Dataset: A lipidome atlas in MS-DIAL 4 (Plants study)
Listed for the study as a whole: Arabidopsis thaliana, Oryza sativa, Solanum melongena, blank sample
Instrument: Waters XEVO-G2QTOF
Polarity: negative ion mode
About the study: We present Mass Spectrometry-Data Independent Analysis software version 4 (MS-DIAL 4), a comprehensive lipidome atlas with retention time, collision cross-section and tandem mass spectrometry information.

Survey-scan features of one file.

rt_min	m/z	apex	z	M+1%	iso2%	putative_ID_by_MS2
3.01	888.490	7.5e2	-	-	-
3.04	606.410	1.3e3	1	26	-
3.05	947.604	1.6e3	-	-	-
3.05	144.924	8.1e2	-	-	-
3.06	948.616	7.5e2	-	-	-
3.07	946.602	2.7e3	-	-	-
3.08	257.818	7.9e2	-	-	-
3.09	991.584	1.6e3	1	67	-
3.09	945.580	1.1e3	-	-	-
3.09	833.521	8.9e2	-	-	-
3.09	981.562	8.0e2	1	41	-
3.12	858.551	7.7e3	1	54	13
3.13	832.529	7.6e2	-	-	-
3.15	805.524	1.5e3	-	-	-
3.15	842.556	8.5e2	-	-	-
3.16	853.533	2.1e3	-	-	-
3.16	838.529	7.8e2	-	-	-
3.17	770.499	7.8e2	-	-	-
3.17	593.403	2.5e3	1	41	-
3.17	734.479	9.6e2	1	70	-
3.17	843.497	8.6e2	-	-	-
3.18	835.524	3.0e3	1	39	-
3.18	854.532	1.1e3	1	39	-
3.19	1001.639	1.0e3	-	-	-
3.19	837.535	1.5e3	-	-	-
3.19	912.571	9.0e2	1	37	-
3.20	922.604	4.7e3	1	51	17
3.20	609.393	2.7e3	1	38	31
3.20	636.409	9.0e2	-	-	-
3.21	619.422	9.8e3	1	47	12
3.22	327.290	9.9e3	1	20	-	C20H39O3-
3.23	197.809	9.8e2	-	-	-
3.23	195.812	8.7e2	-	-	-
3.26	837.483	1.4e5	1	52	22
3.26	834.550	7.2e3	1	54	25
3.26	935.450	2.2e3	-	-	-
3.26	938.420	1.1e3	-	-	-
3.26	818.547	7.3e2	-	-	-
3.28	787.468	2.4e3	1	51	12
3.28	854.487	8.4e2	-	-	-
3.29	607.424	2.5e4	1	39	-
3.29	763.459	8.6e3	1	47	-
3.32	599.393	1.1e3	-	-	-
3.32	598.395	8.4e2	-	-	-
3.34	619.422	2.1e4	1	46	-
3.34	610.395	1.9e3	-	-	-
3.37	765.473	6.2e3	1	45	18	PG 36:6, C42H71O10P [M-H]-
3.37	283.266	4.3e3	1	15	-
3.37	159.973	7.3e2	-	-	-
3.39	813.485	4.7e3	1	52	20
3.39	759.481	2.1e3	-	-	-
3.39	936.629	8.0e2	1	92	-
3.40	848.570	2.4e3	1	50	-
3.40	849.564	9.8e2	-	-	-
3.40	715.460	8.0e2	1	62	-
3.41	760.489	9.1e2	-	-	-
3.41	801.485	9.8e3	1	45	17
3.41	611.411	3.5e3	1	55	-
3.41	967.565	2.1e3	-	-	-
3.41	341.309	1.0e3	-	-	-
3.41	609.441	8.8e2	-	-	-
3.43	839.501	5.4e4	1	57	22
3.43	621.439	3.5e4	1	41	9
3.43	638.426	1.3e3	-	-	-
3.43	1197.880	1.0e3	-	-	-
3.45	907.486	1.1e3	-	-	-
3.45	817.489	9.6e2	-	-	-
3.45	937.479	8.2e2	1	92	-
3.45	998.566	7.7e2	-	-	-
3.47	855.505	3.7e3	1	67	15
3.47	613.415	1.6e3	-	-	-
3.47	789.485	9.2e2	-	-	-
3.48	765.474	3.9e3	1	57	-
3.48	727.457	2.7e3	1	32	-
3.48	955.563	8.6e2	1	36	-
3.50	813.486	5.0e3	1	51	-
3.50	827.497	1.4e3	1	50	41
3.50	979.566	1.2e3	1	61	-
3.51	950.638	8.1e2	1	67	-
3.51	898.145	7.7e2	-	-	-
3.51	800.541	1.2e3	-	-	-
3.51	738.511	6.0e3	1	46	-	C41H74NO8P [M-H]-
3.51	705.452	5.7e3	1	51	-
3.51	865.519	4.0e3	1	60	16
3.52	729.472	1.3e3	1	54	-
3.52	739.458	8.3e2	-	-	-
3.53	971.555	3.2e3	1	55	-
3.53	623.454	2.5e3	-	-	-
3.53	767.493	1.8e3	-	-	-
3.55	981.581	1.7e5	1	60	23
3.55	1095.558	7.1e3	1	64	31
3.55	998.575	5.8e3	1	57	-
3.58	815.500	1.7e5	1	51	21
3.58	995.594	6.0e3	-	-	-
3.58	997.605	1.2e3	-	-	-
3.61	741.474	9.3e4	1	48	-
3.61	355.323	2.3e4	1	27	-
3.61	831.506	1.2e4	1	46	-	PI 34:3, C43H77O13P [M-H]-
3.61	841.514	1.1e4	-	-	-
3.61	822.532	9.5e3	1	47	-
3.65	857.521	3.8e3	-	-	-
3.67	791.504	3.4e3	1	47	-
3.67	958.582	1.7e3	-	-	-
3.67	756.483	1.0e3	-	-	-
3.68	743.488	6.9e4	1	45	13
3.68	1487.983	7.5e3	1	78	40
3.68	805.514	3.7e3	1	45	-
3.68	843.416	3.4e3	-	-	-
3.68	717.473	1.2e3	1	43	-
3.68	693.477	8.6e2	-	-	-
3.68	669.448	8.4e2	-	-	-
3.70	707.466	1.3e4	1	40	-	C40H68O8P-
3.70	1451.969	1.3e3	-	-	-
3.72	829.516	1.3e4	1	55	-
3.74	983.596	4.4e4	1	59	-
3.74	817.516	3.6e4	1	55	-
3.74	997.617	1.3e3	-	-	-
3.74	974.575	8.9e2	-	-	-
3.77	824.546	2.6e4	1	54	-	PC 36:5, C44H78NO8P [M+HCOO]-
3.80	849.538	1.0e3	-	-	-
3.83	819.526	6.1e5	1	50	17
3.83	1596.059	1.2e4	-	-	-
3.83	836.517	9.1e3	-	-	-
3.83	823.538	5.1e3	-	-	-
3.83	809.499	3.7e3	1	45	-
3.83	935.509	2.5e3	-	-	-
3.83	774.524	1.1e3	-	-	-
3.83	860.544	9.3e2	-	-	-
3.83	844.549	9.2e2	-	-	-
3.83	812.502	8.1e2	-	-	-
3.86	793.513	5.6e4	1	48	-	SQDG 32:0, C41H78O12S [M-H]-
3.86	745.502	2.3e4	1	42	13	PG 34:2, C40H75O10P [M-H]-
3.86	843.529	2.0e4	-	-	-
3.86	683.466	1.0e4	1	44	-	*OCC(COP(=O)(O)OC)O* with * = 2 chains, 34:3 in total, C38H69O8P [M-H]-
3.86	737.494	3.8e3	-	-	-
3.86	765.516	3.6e3	-	-	-
3.86	845.530	3.6e3	1	35	-
3.86	796.523	3.3e3	-	-	-
3.86	845.424	1.1e3	-	-	-
3.86	1512.019	1.1e3	-	-	-
3.90	959.595	1.0e5	1	57	19
3.90	709.483	1.0e4	-	-	-	*OCC(COP(=O)(O)OC)O* with * = 2 chains, 36:4 in total, C40H71O8P [M-H]-
3.90	973.609	3.7e3	-	-	-
3.93	719.487	4.7e4	1	45	-	C38H72O10P-
3.96	800.545	4.4e4	1	53	15	PC 34:3, C42H78NO8P [M+HCOO]-
3.96	985.611	1.6e4	-	-	-
3.96	788.544	2.3e3	-	-	-
4.00	721.503	3.7e4	-	-	-	PG 32:0, C38H75O10P [M-H]-
4.00	826.561	2.9e4	1	54	17
4.00	712.493	2.8e4	1	43	-	PE 34:3, C39H72NO8P [M-H]-
4.00	383.352	1.9e4	-	-	-	C24H47O3-
4.03	822.546	3.7e4	1	30	7
4.03	685.481	2.3e4	1	44	13	C38H70O8P-
4.03	935.519	3.8e3	-	-	-
4.03	811.514	3.6e3	-	-	-
4.03	838.536	2.9e3	-	-	-
4.03	1516.048	2.4e3	-	-	-
4.03	807.530	1.1e3	-	-	-
4.07	747.517	1.5e4	1	44	12	PG 34:1, C40H77O10P [M-H]-
4.07	767.532	6.7e3	1	46	-
4.07	845.545	1.8e3	-	-	-
4.10	973.609	7.4e3	1	61	-
4.10	711.496	4.1e3	-	-	-
4.10	861.546	2.5e3	1	49	-
4.11	961.611	6.6e4	1	58	18
4.11	978.602	4.0e3	1	58	-
4.11	951.580	3.8e3	1	55	52
4.11	915.600	8.1e2	-	-	-
4.11	809.537	7.7e2	-	-	-
4.12	847.560	1.7e3	1	62	-
4.12	814.558	1.5e3	-	-	-
4.13	793.542	9.8e2	-	-	-
4.15	802.561	7.7e4	1	47	15
4.15	1560.119	3.3e3	1	87	38
4.15	816.576	1.4e3	-	-	-
4.15	792.535	8.6e2	-	-	-
4.17	786.571	4.6e3	1	54	-
4.17	735.518	1.4e3	-	-	-
4.17	773.536	9.3e2	1	35	-
4.17	870.541	9.0e2	-	-	-
4.18	797.543	2.3e4	1	48	-
4.18	835.564	1.3e3	-	-	-
4.18	836.559	1.1e3	-	-	-
4.18	1556.104	1.1e3	-	-	-
4.20	814.536	3.9e3	1	46	-
4.20	911.521	3.9e3	-	-	-
4.20	788.516	1.8e3	-	-	-
4.20	1472.064	1.0e3	1	94	-
4.23	714.508	4.1e4	1	46	11	PE 34:2, C39H74NO8P [M-H]-
4.23	1498.091	7.8e2	-	-	-
4.27	987.626	3.1e4	1	53	18
4.27	823.558	2.2e4	1	49	-
4.27	747.518	6.3e3	-	-	-	C40H77O10P [M-H]-
4.27	813.530	4.1e3	-	-	-
4.27	840.546	3.3e3	1	64	-
4.27	1001.643	1.0e3	-	-	-
4.27	1101.608	9.1e2	-	-	-
4.28	937.610	4.1e3	1	60	-
4.28	975.630	2.7e3	1	51	-
4.28	977.605	2.2e3	1	38	45
